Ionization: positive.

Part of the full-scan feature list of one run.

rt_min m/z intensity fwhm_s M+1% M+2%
16.75 564.548 3.3e1 11 - -
16.75 595.584 2.8e1 5 - -
16.75 646.638 2.1e1 3 - -
16.75 627.577 1.9e1 4 - -
16.75 259.155 1.1e1 6 - -
16.76 644.612 2.3e1 3 - -
16.76 217.106 1.9e1 10 - -
16.76 563.520 1.7e1 4 - -
16.76 526.432 1.5e1 4 - -
16.76 701.640 1.3e1 6 - -
16.76 572.524 1.2e1 6 - -
16.76 569.582 1.2e1 3 - -
16.77 594.599 3.6e1 5 - -
16.77 680.693 1.9e1 5 - -
16.77 129.985 8.9e0 6 - -
16.78 706.694 2.0e1 4 - -
16.78 709.677 1.9e1 4 - -
16.78 512.503 1.3e1 4 - -
16.78 740.698 8.7e0 5 - -
16.79 608.615 3.6e1 5 - -
16.79 704.687 2.0e1 4 - -
16.79 543.458 9.1e0 4 - -
16.79 639.572 1.6e1 3 - -
16.79 695.638 1.4e1 3 - -
16.80 642.584 2.1e1 2 - -
16.80 112.015 1.3e1 4 - -
16.80 658.484 8.1e0 4 - -
16.81 550.533 3.1e1 10 52 -
16.81 722.714 1.8e1 4 - -
16.82 634.627 3.4e1 5 - -
16.82 536.513 2.5e1 16 - -
16.82 687.646 1.8e1 3 - -
16.82 511.505 9.1e0 4 - -
16.83 578.573 3.9e1 5 - -
16.83 649.639 3.5e1 4 - -
16.83 146.984 3.0e1 5 - -
16.83 630.595 2.6e1 8 - -
16.83 600.557 1.8e1 4 - -
16.83 537.510 1.6e1 3 - -
16.83 399.314 1.6e1 4 - -
16.83 170.097 1.3e1 3 - -
16.83 265.970 1.3e1 5 - -
16.83 719.722 8.2e0 5 - -
16.84 616.587 2.3e1 8 - -
16.84 684.602 2.2e1 4 - -
16.84 697.631 1.2e1 3 - -
16.84 674.661 2.5e1 8 - -
16.84 520.493 1.9e1 3 - -
16.84 684.618 1.6e1 6 - -
16.85 591.568 2.8e1 13 - -
16.85 645.604 2.7e1 9 - -
16.85 611.626 1.3e1 5 - -
16.85 171.146 8.1e0 3 - -
16.86 637.637 2.6e1 4 - -
16.86 617.582 2.1e1 4 - -
16.86 615.543 2.0e1 5 - -
16.86 215.135 1.7e1 3 - -
16.86 584.600 1.4e1 4 - -
16.86 710.669 1.3e1 7 - -
16.87 606.584 3.8e1 5 - -
16.87 647.635 2.9e1 3 - -
16.87 553.552 1.6e1 6 - -
16.87 724.707 1.5e1 5 - -
16.87 112.086 1.1e1 8 - -
16.88 717.685 1.5e1 5 - -
16.88 570.465 1.5e1 4 - -
16.89 672.635 2.9e1 7 - -
16.89 554.568 2.7e1 3 - -
16.89 686.663 2.0e1 10 - -
16.89 730.704 1.3e1 5 - -
16.90 620.603 3.8e1 5 - -
16.90 604.578 3.4e1 14 - -
16.90 648.652 3.3e1 3 - -
16.90 601.538 2.5e1 5 - -
16.90 581.574 2.2e1 7 - -
16.90 659.613 2.0e1 11 - -
16.90 587.544 1.7e1 7 - -
16.90 539.523 1.5e1 5 - -
16.90 393.298 2.9e1 4 - -
16.90 273.170 2.9e1 5 - -
16.90 629.586 2.5e1 4 - -
16.90 537.533 2.2e1 4 - -
16.90 559.495 1.6e1 4 - -
16.90 756.672 1.4e1 2 - -
16.90 736.697 1.4e1 4 - -
16.90 124.087 1.2e1 8 - -
16.90 695.602 1.1e1 5 - -
16.91 610.635 2.8e1 7 - -
16.91 661.630 2.5e1 4 - -
16.91 575.528 2.2e1 5 - -
16.91 574.541 1.8e1 7 - -
16.91 508.501 1.4e1 5 - -
16.91 656.596 1.4e1 5 - -
16.91 519.455 1.2e1 4 - -
16.91 719.684 1.0e1 6 - -
16.91 229.141 8.1e0 3 - -
16.92 670.616 2.1e1 5 - -
16.92 718.723 1.4e1 7 - -
16.92 157.083 1.3e1 5 - -
16.93 647.608 3.3e1 4 - -
16.93 538.535 2.4e1 5 - -
16.93 561.511 1.6e1 7 - -
16.93 215.124 1.4e1 4 - -
16.93 722.650 1.3e1 8 - -
16.93 655.566 8.1e0 4 - -
16.94 622.633 3.1e1 4 - -
16.94 663.658 2.1e1 5 - -
16.94 663.465 1.3e1 3 - -
16.94 170.099 7.6e0 4 - -
16.95 646.615 3.5e1 7 - -
16.95 590.561 3.0e1 5 - -
16.95 662.649 2.6e1 4 - -
16.95 536.517 2.3e1 3 - -
16.95 577.555 2.2e1 7 - -
16.95 438.382 8.1e0 5 - -
16.95 634.618 3.4e1 5 - -
16.95 608.608 3.1e1 5 - -
16.95 591.562 2.4e1 4 - -
16.95 583.604 2.2e1 7 - -
16.95 629.576 1.9e1 5 - -
16.95 597.607 1.6e1 3 - -
16.95 522.498 1.2e1 4 - -
16.95 571.499 1.1e1 4 - -
16.96 182.194 3.1e1 12 - -
16.96 621.617 2.3e1 4 - -
16.96 534.506 1.9e1 5 - -
16.98 360.333 3.8e1 5 - -
16.98 374.307 2.6e1 4 - -
16.98 557.489 1.0e1 3 - -
16.99 193.161 3.7e1 4 - -
16.99 407.329 3.6e1 4 - -
16.99 376.318 2.2e1 4 - -
16.99 158.966 1.4e1 7 - -
16.99 655.594 1.3e1 5 - -
17.00 229.197 2.9e1 2 - -
17.00 338.532 2.0e1 4 - -
17.00 392.285 1.6e1 8 - -
17.00 558.500 1.5e1 2 - -
17.00 149.934 1.3e1 18 - -
17.00 109.102 8.1e0 2 - -
17.01 209.162 2.3e1 3 - -
17.02 393.305 1.6e1 5 - -
17.02 399.308 1.6e1 4 - -
17.02 728.700 1.0e1 5 - -
17.03 652.658 2.5e1 4 - -
17.03 641.570 1.7e1 4 - -
17.03 519.468 1.4e1 4 - -
17.04 645.587 2.4e1 5 - -
17.04 265.963 1.5e1 6 - -
17.05 182.197 2.7e1 3 - -
17.05 565.543 2.5e1 5 - -
17.05 591.560 2.2e1 4 - -
17.05 724.682 1.7e1 5 - -
17.05 711.659 1.2e1 3 - -
17.05 715.699 1.1e1 6 - -
17.06 579.568 3.4e1 3 - -
17.06 391.294 2.9e1 7 - -
17.06 393.300 2.4e1 3 - -
17.06 605.585 2.3e1 6 - -
17.06 546.497 2.2e1 6 - -
17.06 506.480 2.0e1 7 - -
17.06 217.110 1.8e1 5 - -
17.06 112.089 1.4e1 2 - -
17.06 709.659 1.4e1 5 - -
17.06 521.481 1.3e1 3 - -
17.06 695.716 9.1e0 5 - -
17.06 688.653 3.7e1 4 - -
17.06 577.547 2.7e1 4 - -
17.06 645.609 2.6e1 6 - -
17.06 601.548 2.1e1 4 - -
17.06 560.514 2.0e1 4 - -
17.06 570.595 1.9e1 4 - -
17.06 758.729 1.8e1 2 - -
17.06 575.405 1.3e1 6 - -
17.06 772.662 9.1e0 5 - -
17.07 633.597 3.6e1 5 - -
17.07 614.549 3.3e1 4 - -
17.07 536.516 3.1e1 8 - -
17.07 706.697 2.7e1 7 - -
17.07 628.571 2.2e1 6 - -
17.07 539.537 2.2e1 7 - -
17.07 377.326 1.1e1 8 - -
17.07 491.437 1.0e1 4 - -
17.08 621.606 3.0e1 3 - -
17.08 652.670 2.9e1 3 - -
17.08 522.516 2.2e1 5 - -
17.08 699.661 1.8e1 6 - -
17.08 532.503 1.7e1 6 - -
17.08 545.472 1.4e1 2 - -
17.09 273.170 3.2e1 12 - -
17.09 577.538 2.4e1 3 - -
17.09 102.092 2.3e1 5 - -
17.09 571.486 2.2e1 4 - -
17.10 616.576 4.0e1 4 - -
17.10 595.593 3.2e1 7 - -
17.10 619.598 2.8e1 5 - -
17.10 575.523 2.2e1 6 - -
17.10 508.484 1.7e1 6 - -
17.10 111.021 1.6e1 4 - -
17.11 747.533 3.4e1 5 68 -
17.11 576.556 3.3e1 6 - -
17.11 666.665 3.2e1 5 - -
17.11 567.564 3.0e1 4 - -
17.11 524.530 2.6e1 4 - -
17.11 215.131 1.4e1 4 - -
17.11 173.077 9.1e0 4 - -
17.12 674.640 3.8e1 3 - -
17.12 690.672 3.8e1 9 - -
17.12 413.275 3.4e1 4 - -
17.12 562.528 3.4e1 6 - -
17.12 673.647 2.4e1 3 - -
17.12 627.584 1.9e1 5 - -
17.12 521.467 1.7e1 3 - -
17.12 505.446 1.4e1 6 - -
17.12 640.676 1.3e1 4 - -
17.12 112.113 7.1e0 4 - -
17.12 637.650 2.7e1 4 - -
17.12 659.624 2.5e1 4 - -
17.12 685.208 2.0e1 4 - -
17.12 708.709 2.0e1 4 - -
17.12 331.212 1.4e1 2 - -
17.13 692.684 3.8e1 5 - -
17.13 633.610 3.5e1 12 - -
17.13 526.537 3.2e1 5 - -
17.13 551.526 2.5e1 4 - -
17.13 265.969 2.3e1 6 - -
17.13 572.510 2.2e1 5 - -
17.14 702.680 3.6e1 7 - -
17.14 419.312 3.3e1 3 - -
17.14 103.958 2.5e1 20 - -
17.14 738.688 1.7e1 5 - -
17.14 707.495 1.3e1 5 - -
17.14 557.501 1.2e1 7 - -
17.15 662.654 4.0e1 4 - -
17.15 554.571 3.4e1 8 - -
17.15 617.566 3.2e1 3 - -
17.15 533.474 2.1e1 6 - -
17.15 105.958 1.2e1 9 - -
17.15 493.448 1.2e1 5 - -
17.16 538.539 3.8e1 6 - -
17.16 597.603 2.7e1 7 - -
17.16 522.495 2.5e1 5 - -
17.16 656.584 2.2e1 5 - -
17.16 732.688 2.2e1 3 - -
17.16 512.510 2.1e1 4 - -
17.16 653.662 2.0e1 4 - -
17.16 124.091 1.1e1 6 - -
17.16 197.975 9.5e0 5 - -
17.17 591.564 3.8e1 6 - -
17.17 534.493 2.9e1 16 - -
17.17 522.508 2.6e1 4 - -
17.17 551.540 2.4e1 4 - -
17.17 518.469 1.7e1 8 - -
17.17 463.398 1.1e1 6 - -
17.17 422.394 8.9e0 4 - -
17.17 415.294 7.9e0 4 - -
17.17 696.640 1.8e1 3 - -
17.17 421.342 1.7e1 3 - -
17.17 111.024 1.3e1 5 - -
17.17 444.339 1.2e1 4 - -
17.18 593.572 3.8e1 7 - -
17.18 581.570 3.7e1 2 - -
17.18 588.547 3.0e1 3 - -
17.18 539.530 1.9e1 7 - -
17.19 441.302 3.2e1 8 - -
17.19 677.693 2.1e1 6 - -
17.19 695.665 2.0e1 5 - -
17.19 149.934 1.4e1 4 - -
17.19 528.436 1.1e1 2 - -
17.20 399.323 3.8e1 5 - -
17.20 548.517 3.1e1 7 - -
17.20 567.559 2.9e1 9 - -
17.21 576.548 3.9e1 9 - -
17.21 607.596 3.7e1 12 - -
17.21 659.603 3.0e1 4 - -
17.21 574.529 2.8e1 5 - -
17.21 508.489 2.1e1 2 - -
17.21 158.964 2.1e1 7 - -
17.21 406.332 1.5e1 5 - -
17.22 603.559 3.6e1 13 - -
17.22 524.520 3.2e1 7 - -
17.22 129.990 2.0e1 16 - -
17.22 747.694 1.7e1 10 - -
17.22 584.632 1.6e1 2 - -
17.22 507.476 1.3e1 3 - -
17.22 530.477 1.2e1 3 - -
17.22 304.966 7.1e0 3 - -
17.23 563.531 3.3e1 4 - -
17.23 645.613 3.2e1 3 - -
17.23 663.671 2.7e1 5 - -
17.23 686.651 2.6e1 5 - -
17.23 508.489 2.1e1 2 - -
17.23 694.740 1.6e1 5 - -
17.23 644.599 3.9e1 6 - -
17.23 554.560 3.5e1 5 - -
17.23 591.556 3.1e1 3 - -
17.23 640.570 1.7e1 4 - -
17.24 577.541 3.2e1 9 - -
17.24 217.110 2.8e1 15 - -
17.24 484.507 1.6e1 7 - -
17.25 627.571 2.7e1 7 - -
17.25 737.656 1.1e1 4 - -
17.25 149.019 8.1e0 3 - -
17.26 355.288 3.8e1 8 - -
17.26 579.562 3.5e1 15 - -
17.26 649.645 3.3e1 7 - -
17.26 631.599 2.7e1 7 - -
17.26 197.980 1.3e1 4 - -
17.27 596.612 3.9e1 9 - -
17.27 665.669 2.5e1 6 - -
17.27 556.573 2.3e1 3 - -
17.27 629.585 2.2e1 4 - -
17.27 561.512 2.2e1 5 - -
17.27 619.443 1.9e1 5 - -
17.27 112.085 1.2e1 3 - -
17.28 646.628 3.8e1 6 - -
17.28 684.641 2.6e1 4 - -
17.28 503.430 1.2e1 6 - -
17.28 470.466 8.1e0 5 - -
17.28 265.969 3.4e1 9 - -
17.28 226.956 2.5e1 5 - -
17.28 697.629 1.9e1 6 - -
17.28 406.340 1.7e1 5 - -
17.29 339.348 3.1e1 6 - -
17.29 493.444 1.3e1 5 - -
17.29 773.708 1.2e1 3 - -
17.30 538.533 3.5e1 3 - -
17.30 548.515 3.3e1 5 - -
17.30 619.587 3.2e1 8 - -
17.30 563.523 2.8e1 4 - -
17.30 589.545 2.6e1 5 - -
17.30 512.518 2.0e1 6 - -
17.30 393.308 1.4e1 4 - -
17.31 487.373 3.7e1 3 - -
17.31 718.683 2.9e1 6 - -
17.31 573.517 2.0e1 8 - -
17.31 525.506 1.9e1 4 - -
17.31 808.748 9.1e0 4 - -
17.32 714.687 2.6e1 6 - -
17.32 764.697 1.9e1 5 - -
17.32 495.462 1.0e1 9 - -
17.33 582.600 3.5e1 5 - -
17.33 630.587 3.3e1 7 - -
17.33 536.524 3.0e1 8 - -
17.33 549.521 2.7e1 8 - -
17.34 588.544 3.8e1 6 - -
17.34 259.152 1.5e1 3 - -
17.34 147.933 1.3e1 3 - -
17.34 539.531 2.1e1 3 - -
17.34 250.176 1.2e1 3 - -
17.34 229.140 1.1e1 4 - -
17.35 690.677 3.7e1 7 - -
17.35 273.173 3.3e1 12 - -
17.35 681.663 3.2e1 5 - -
17.35 719.671 1.9e1 6 - -
17.35 494.469 1.7e1 4 - -
17.35 559.482 1.4e1 5 - -
17.36 399.310 3.9e1 5 - -
17.36 659.625 3.0e1 5 - -
17.36 642.584 2.7e1 4 - -
17.36 631.594 2.7e1 4 - -
17.36 570.598 2.0e1 4 - -
17.36 555.551 1.9e1 5 - -
17.36 355.284 1.7e1 6 - -
17.36 414.276 9.1e0 7 - -
17.37 724.671 2.6e1 4 - -
17.37 561.513 2.5e1 8 - -
17.37 627.554 1.7e1 4 - -
17.38 603.560 3.3e1 7 - -
17.38 591.565 3.2e1 6 - -
17.38 103.960 2.1e1 9 - -
17.38 611.629 1.9e1 4 - -
17.39 589.538 3.8e1 3 - -
17.39 565.540 3.4e1 12 - -
17.39 672.622 2.9e1 4 - -
17.39 643.588 2.4e1 3 - -
17.39 558.515 2.0e1 6 - -
17.39 598.530 1.7e1 5 - -
17.39 492.448 1.2e1 6 - -
17.39 647.619 3.6e1 4 - -
17.39 702.670 3.1e1 4 - -
17.39 641.593 2.5e1 3 - -
17.39 656.597 2.3e1 6 - -
17.39 760.726 1.6e1 3 - -
17.40 649.638 3.9e1 7 - -
17.40 576.547 3.8e1 6 - -
17.40 554.559 3.6e1 5 - -
17.40 678.675 3.5e1 8 - -
17.40 659.608 3.3e1 5 - -
17.40 657.606 2.4e1 4 - -
17.40 716.699 2.4e1 6 - -
17.40 625.639 1.9e1 3 - -
17.41 560.522 2.8e1 9 - -
17.41 563.532 2.8e1 6 - -
17.41 391.290 1.6e1 3 - -
17.42 548.514 3.2e1 6 - -
17.42 697.669 2.1e1 7 - -
17.42 250.181 1.3e1 4 - -
17.43 540.548 3.5e1 8 - -
17.43 734.738 2.3e1 3 - -
